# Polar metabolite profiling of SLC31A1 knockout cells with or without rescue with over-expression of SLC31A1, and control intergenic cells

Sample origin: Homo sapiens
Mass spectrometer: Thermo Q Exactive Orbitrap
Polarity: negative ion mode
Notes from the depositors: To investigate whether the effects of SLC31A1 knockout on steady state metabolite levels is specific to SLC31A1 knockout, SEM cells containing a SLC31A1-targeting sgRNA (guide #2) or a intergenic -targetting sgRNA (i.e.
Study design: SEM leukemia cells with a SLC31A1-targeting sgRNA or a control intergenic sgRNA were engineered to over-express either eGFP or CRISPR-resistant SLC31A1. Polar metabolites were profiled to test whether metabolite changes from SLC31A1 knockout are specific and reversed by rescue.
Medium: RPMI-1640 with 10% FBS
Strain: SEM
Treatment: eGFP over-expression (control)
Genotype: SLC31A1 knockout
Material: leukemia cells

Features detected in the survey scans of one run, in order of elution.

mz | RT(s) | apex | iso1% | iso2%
444.948 | 952 | 9.7e5 | 17 | 16
198.004 | 955 | 6.0e5 | - | -
279.000 | 955 | 4.3e5 | 13 | -
105.019 | 959 | 9.7e5 | - | -
135.030 | 964 | 1.2e6 | 5 | -
105.019 | 964 | 1.1e6 | - | -
135.945 | 964 | 3.3e5 | - | -
96.978 | 965 | 1.4e6 | - | -
138.988 | 968 | 3.7e5 | - | -
351.003 | 968 | 3.3e5 | 16 | 36
214.983 | 970 | 8.5e5 | 9 | -
406.903 | 970 | 3.5e5 | - | -
138.020 | 977 | 1.3e6 | - | -
135.030 | 983 | 1.1e6 | 6 | -
105.019 | 983 | 1.0e6 | - | -
76.970 | 986 | 3.1e6 | - | -
328.925 | 986 | 3.4e5 | - | -
80.965 | 993 | 7.1e5 | - | -
138.020 | 998 | 1.2e6 | - | -
105.989 | 998 | 3.2e5 | - | -
116.929 | 999 | 3.4e6 | - | -
105.019 | 999 | 9.8e5 | - | -
94.977 | 999 | 3.4e5 | - | -
100.986 | 1003 | 7.3e5 | - | -
94.993 | 1003 | 4.1e5 | - | -
95.980 | 1009 | 1.9e6 | - | -
76.970 | 1014 | 2.9e6 | - | -
105.019 | 1014 | 1.1e6 | - | -
138.020 | 1017 | 1.2e6 | - | -
94.993 | 1017 | 4.2e5 | - | -
100.986 | 1024 | 8.4e5 | - | -
76.970 | 1029 | 2.9e6 | - | -
313.931 | 1031 | 5.6e5 | - | -
172.970 | 1031 | 3.3e5 | - | -
96.977 | 1034 | 1.2e6 | - | -
80.965 | 1035 | 6.7e5 | - | -
138.020 | 1040 | 1.2e6 | - | -
95.980 | 1042 | 1.8e6 | - | -
94.993 | 1042 | 4.2e5 | - | -
105.019 | 1045 | 9.3e5 | - | -
